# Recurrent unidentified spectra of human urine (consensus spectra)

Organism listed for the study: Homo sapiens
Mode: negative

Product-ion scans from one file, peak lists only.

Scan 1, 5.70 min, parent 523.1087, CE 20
ms2:
  - [347.0437, 3]
  - [365.0491, 100]
  - [371.0297, 1]

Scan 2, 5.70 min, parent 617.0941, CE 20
ms2:
  - [206.0684, 3]
  - [212.0024, 48]
  - [233.9844, 2]
  - [382.1007, 100]
  - [617.0925, 15]

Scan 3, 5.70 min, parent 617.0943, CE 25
ms2:
  - [115.0036, 5]
  - [206.0684, 15]
  - [212.0024, 71]
  - [233.9844, 3]
  - [250.0584, 3]
  - [266.0898, 2]
  - [382.1007, 100]
  - [617.0924, 3]

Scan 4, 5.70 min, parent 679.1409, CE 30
ms2:
  - [80.9651, 2]
  - [212.0024, 100]
  - [213.0061, 4]
  - [213.9979, 3]
  - [267.9601, 6]
  - [268.9634, 3]
  - [269.9549, 3]
  - [270.9583, 1]
  - [271.9531, 3]

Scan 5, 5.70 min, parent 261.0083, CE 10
ms2:
  - [181.0506, 7]
  - [261.0077, 100]

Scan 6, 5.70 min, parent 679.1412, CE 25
ms2:
  - [212.0024, 100]
  - [213.0060, 3]
  - [213.9978, 2]
  - [267.9602, 2]
  - [268.9634, 1]
  - [269.9546, 1]
  - [271.9529, 1]
  - [465.9595, 1]

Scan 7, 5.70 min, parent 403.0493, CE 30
ms2:
  - [96.9591, 100]
  - [176.0374, 1]
  - [260.8727, 3]
  - [320.7756, 1]
  - [322.7760, 9]
  - [323.7748, 1]

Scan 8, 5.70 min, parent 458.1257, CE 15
ms2:
  - [212.0024, 100]
  - [343.1340, 1]
  - [440.1502, 1]

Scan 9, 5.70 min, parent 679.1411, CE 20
ms2:
  - [212.0024, 100]
  - [213.0061, 2]
  - [213.9980, 1]
  - [291.9595, 3]
  - [464.9550, 1]
  - [465.9590, 1]

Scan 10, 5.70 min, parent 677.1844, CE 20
ms2:
  - [85.0276, 1]
  - [96.9585, 4]
  - [113.0229, 12]
  - [162.0548, 1]
  - [175.0233, 8]
  - [216.9079, 2]
  - [338.0870, 100]
  - [339.0903, 10]

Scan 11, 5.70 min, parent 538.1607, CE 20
ms2:
  - [96.9586, 100]
  - [338.8156, 1]
  - [458.6882, 3]

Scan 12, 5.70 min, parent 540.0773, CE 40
ms2:
  - [79.9573, 9]
  - [80.9651, 13]
  - [132.0454, 4]
  - [212.0025, 100]
  - [213.0060, 2]
  - [213.9978, 2]
  - [231.0446, 1]

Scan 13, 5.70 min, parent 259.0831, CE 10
ms2:
  - [88.0163, 1]
  - [139.0399, 2]
  - [146.9386, 1]
  - [190.9284, 3]
  - [214.9860, 2]
  - [215.9839, 1]
  - [241.0720, 5]
  - [259.0825, 100]

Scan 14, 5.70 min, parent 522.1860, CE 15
ms2:
  - [151.0399, 2]
  - [211.0613, 54]
  - [310.1160, 100]
  - [365.0494, 8]

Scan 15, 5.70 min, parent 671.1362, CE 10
ms2:
  - [212.0023, 100]
  - [213.0059, 9]
  - [291.9593, 9]
  - [425.0122, 9]
  - [458.1243, 12]

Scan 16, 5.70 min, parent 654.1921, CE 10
ms2:
  - [113.0241, 1]
  - [167.0348, 2]
  - [175.0248, 2]
  - [343.0674, 100]

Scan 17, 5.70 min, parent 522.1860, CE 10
ms2:
  - [211.0613, 47]
  - [310.1160, 100]
  - [365.0493, 8]
  - [522.1822, 1]

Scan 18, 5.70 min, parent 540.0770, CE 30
ms2:
  - [79.9572, 1]
  - [80.9651, 2]
  - [212.0024, 100]
  - [213.0059, 1]
  - [213.9980, 2]

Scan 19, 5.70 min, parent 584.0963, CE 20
ms2:
  - [212.0023, 100]
  - [371.0845, 2]

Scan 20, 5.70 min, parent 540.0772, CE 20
ms2:
  - [212.0023, 100]
  - [213.0059, 1]
  - [213.9978, 2]

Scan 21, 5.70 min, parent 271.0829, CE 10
ms2:
  - [270.8287, 2]
  - [271.0153, 2]
  - [271.0825, 100]
  - [271.2277, 1]

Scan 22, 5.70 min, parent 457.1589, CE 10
ms2:
  - [132.0298, 1]
  - [212.0023, 1]
  - [342.1309, 2]
  - [370.0604, 1]
  - [411.0443, 1]
  - [439.1473, 2]
  - [457.1578, 100]

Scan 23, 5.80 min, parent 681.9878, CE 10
ms2:
  - [212.0023, 12]
  - [446.9940, 100]
  - [468.9762, 1]
  - [681.9859, 14]

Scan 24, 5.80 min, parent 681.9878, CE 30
ms2:
  - [212.0023, 100]
  - [446.9942, 8]

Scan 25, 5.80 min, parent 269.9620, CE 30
ms2:
  - [79.9572, 18]
  - [80.9651, 24]
  - [132.0454, 7]
  - [138.9182, 2]
  - [177.9807, 1]
  - [190.0510, 5]
  - [212.0023, 100]

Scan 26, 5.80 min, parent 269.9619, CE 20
ms2:
  - [79.9572, 1]
  - [80.9651, 2]
  - [190.0509, 2]
  - [205.9758, 1]
  - [212.0023, 100]

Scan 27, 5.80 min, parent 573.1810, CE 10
ms2:
  - [96.9589, 1]
  - [474.7700, 2]
  - [573.1795, 100]

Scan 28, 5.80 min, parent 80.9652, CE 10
ms2:
  - [79.9573, 19]
  - [80.9169, 1]
  - [80.9650, 100]
  - [81.0344, 1]

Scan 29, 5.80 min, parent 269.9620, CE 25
ms2:
  - [79.9572, 5]
  - [80.9651, 8]
  - [132.0453, 2]
  - [138.9183, 1]
  - [190.0509, 3]
  - [212.0024, 100]

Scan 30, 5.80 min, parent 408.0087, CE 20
ms2:
  - [212.0024, 12]
  - [213.0082, 33]
  - [251.9195, 1]
  - [275.9625, 18]
  - [276.9702, 1]
  - [328.0507, 10]
  - [344.0456, 3]
  - [372.1567, 1]
  - [373.1601, 1]
  - [408.0075, 100]

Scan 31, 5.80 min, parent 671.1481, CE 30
ms2:
  - [83.0122, 2]
  - [87.0072, 30]
  - [96.9585, 83]
  - [126.0543, 2]
  - [138.0544, 2]
  - [142.0494, 5]
  - [150.0406, 24]
  - [168.0651, 3]
  - [170.0444, 4]
  - [216.9081, 2]
  - [282.0833, 28]
  - [283.0862, 1]
  - [290.0870, 100]
  - [291.0903, 8]
  - [573.1789, 83]
  - [574.1818, 15]

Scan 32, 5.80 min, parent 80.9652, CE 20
ms2:
  - [79.9573, 30]
  - [80.9168, 1]
  - [80.9650, 100]

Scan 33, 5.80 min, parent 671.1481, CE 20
ms2:
  - [96.9585, 28]
  - [216.9076, 2]
  - [290.0870, 5]
  - [573.1787, 100]
  - [574.1820, 18]

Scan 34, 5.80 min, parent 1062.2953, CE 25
ms2:
  - [87.0064, 23]
  - [96.9577, 54]
  - [119.0323, 3]
  - [170.0434, 7]
  - [216.9071, 2]
  - [290.0861, 34]
  - [291.0896, 1]
  - [308.0968, 17]
  - [350.1071, 6]
  - [470.1496, 18]
  - [475.1552, 4]
  - [493.1657, 100]
  - [494.1692, 12]
  - [673.2290, 42]
  - [674.2329, 6]

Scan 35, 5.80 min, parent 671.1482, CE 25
ms2:
  - [87.0073, 5]
  - [96.9586, 45]
  - [150.0406, 3]
  - [216.9080, 2]
  - [282.0833, 6]
  - [290.0870, 34]
  - [291.0904, 3]
  - [573.1788, 100]
  - [574.1819, 18]

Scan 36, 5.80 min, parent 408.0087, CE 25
ms2:
  - [212.0024, 38]
  - [213.0082, 100]
  - [251.9193, 2]
  - [275.9624, 67]
  - [276.9698, 2]
  - [328.0507, 41]
  - [344.0456, 7]
  - [372.1568, 2]
  - [373.1600, 1]
  - [408.0075, 74]

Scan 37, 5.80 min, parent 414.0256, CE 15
ms2:
  - [212.0024, 100]
  - [213.0057, 1]
  - [334.0680, 15]
  - [414.0244, 38]

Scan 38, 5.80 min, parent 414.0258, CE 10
ms2:
  - [212.0023, 39]
  - [334.0679, 14]
  - [414.0243, 100]

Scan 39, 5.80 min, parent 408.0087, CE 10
ms2:
  - [212.0023, 3]
  - [213.0074, 1]
  - [389.1830, 1]
  - [408.0075, 100]

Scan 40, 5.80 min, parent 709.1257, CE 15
ms2:
  - [343.0675, 6]
  - [365.0492, 100]
  - [541.0814, 1]
  - [709.1234, 1]

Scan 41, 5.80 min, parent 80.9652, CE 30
ms2:
  - [63.9623, 3]
  - [80.9651, 100]

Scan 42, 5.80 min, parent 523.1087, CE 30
ms2:
  - [113.0243, 4]
  - [133.0140, 2]
  - [154.9961, 4]
  - [157.0504, 1]
  - [165.0555, 2]
  - [167.0349, 7]
  - [175.0246, 1]
  - [189.0170, 1]
  - [209.0454, 1]
  - [212.0024, 4]
  - [215.0172, 1]
  - [249.0382, 1]
  - [255.0189, 2]
  - [261.0384, 3]
  - [268.9981, 1]
  - [347.0438, 4]
  - [365.0491, 100]

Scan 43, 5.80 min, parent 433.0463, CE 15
ms2:
  - [88.9879, 3]
  - [96.9599, 1]
  - [179.0349, 1]
  - [191.0562, 1]
  - [212.0023, 1]
  - [256.9762, 1]
  - [264.9211, 3]
  - [264.9948, 2]
  - [353.0881, 30]
  - [365.0493, 3]
  - [433.0448, 100]

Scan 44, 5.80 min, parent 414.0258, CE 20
ms2:
  - [212.0024, 100]
  - [213.0058, 1]
  - [334.0680, 11]
  - [414.0245, 6]

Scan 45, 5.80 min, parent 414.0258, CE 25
ms2:
  - [113.0242, 1]
  - [212.0024, 100]
  - [213.0061, 1]
  - [334.0680, 10]

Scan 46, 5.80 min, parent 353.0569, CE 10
ms2:
  - [113.0240, 1]
  - [157.0504, 1]
  - [177.0557, 1]
  - [179.0339, 1]
  - [191.0560, 1]
  - [212.0022, 1]
  - [353.0557, 100]

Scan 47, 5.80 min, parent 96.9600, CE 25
ms2:
  - [78.9590, 5]
  - [79.9572, 6]
  - [96.9599, 100]

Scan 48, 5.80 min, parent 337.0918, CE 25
ms2:
  - [95.0500, 1]
  - [113.0244, 1]
  - [113.0607, 3]
  - [153.0533, 1]
  - [157.0506, 46]
  - [179.0326, 100]

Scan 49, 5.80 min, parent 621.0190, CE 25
ms2:
  - [80.9650, 1]
  - [136.9225, 1]
  - [212.0024, 100]
  - [213.0076, 9]
  - [267.9600, 46]
  - [275.9625, 4]
  - [328.0504, 2]
  - [331.9220, 6]
  - [408.0074, 80]
  - [462.9593, 9]

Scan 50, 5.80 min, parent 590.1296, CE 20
ms2:
  - [212.0023, 100]
  - [291.9594, 2]

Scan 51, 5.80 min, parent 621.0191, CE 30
ms2:
  - [79.9572, 2]
  - [80.9651, 3]
  - [136.9225, 3]
  - [212.0024, 100]
  - [213.0080, 19]
  - [267.9601, 53]
  - [275.9624, 11]
  - [328.0506, 6]
  - [331.9220, 2]
  - [344.0457, 2]
  - [408.0075, 49]
  - [462.9594, 2]

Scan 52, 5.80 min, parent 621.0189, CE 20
ms2:
  - [212.0024, 89]
  - [213.0063, 5]
  - [267.9600, 22]
  - [331.9221, 8]
  - [408.0074, 100]
  - [446.9940, 2]
  - [462.9592, 23]
  - [621.0174, 7]

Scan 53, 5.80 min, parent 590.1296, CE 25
ms2:
  - [212.0023, 100]

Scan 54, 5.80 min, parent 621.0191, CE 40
ms2:
  - [79.9572, 12]
  - [80.9651, 16]
  - [132.0454, 4]
  - [136.9226, 22]
  - [212.0024, 100]
  - [213.0081, 40]
  - [266.9521, 2]
  - [267.9601, 35]
  - [275.9625, 31]
  - [328.0507, 20]
  - [344.0458, 2]
  - [408.0075, 9]

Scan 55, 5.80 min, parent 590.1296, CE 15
ms2:
  - [212.0024, 100]
  - [291.9594, 7]

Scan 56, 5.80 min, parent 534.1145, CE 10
ms2:
  - [96.9593, 100]
  - [216.9084, 1]
  - [534.1135, 69]

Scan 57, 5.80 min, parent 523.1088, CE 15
ms2:
  - [347.0438, 2]
  - [365.0492, 100]
  - [371.0295, 1]

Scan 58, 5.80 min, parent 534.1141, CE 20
ms2:
  - [96.9589, 100]
  - [248.8458, 2]

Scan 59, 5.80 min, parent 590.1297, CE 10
ms2:
  - [212.0024, 100]
  - [291.9594, 16]
  - [345.0553, 1]
  - [425.0123, 9]

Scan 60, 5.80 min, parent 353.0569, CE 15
ms2:
  - [113.0243, 1]
  - [151.0399, 1]
  - [157.0506, 1]
  - [177.0556, 1]
  - [179.0342, 2]
  - [191.0561, 2]
  - [291.0554, 1]
  - [317.0783, 1]
  - [353.0558, 100]
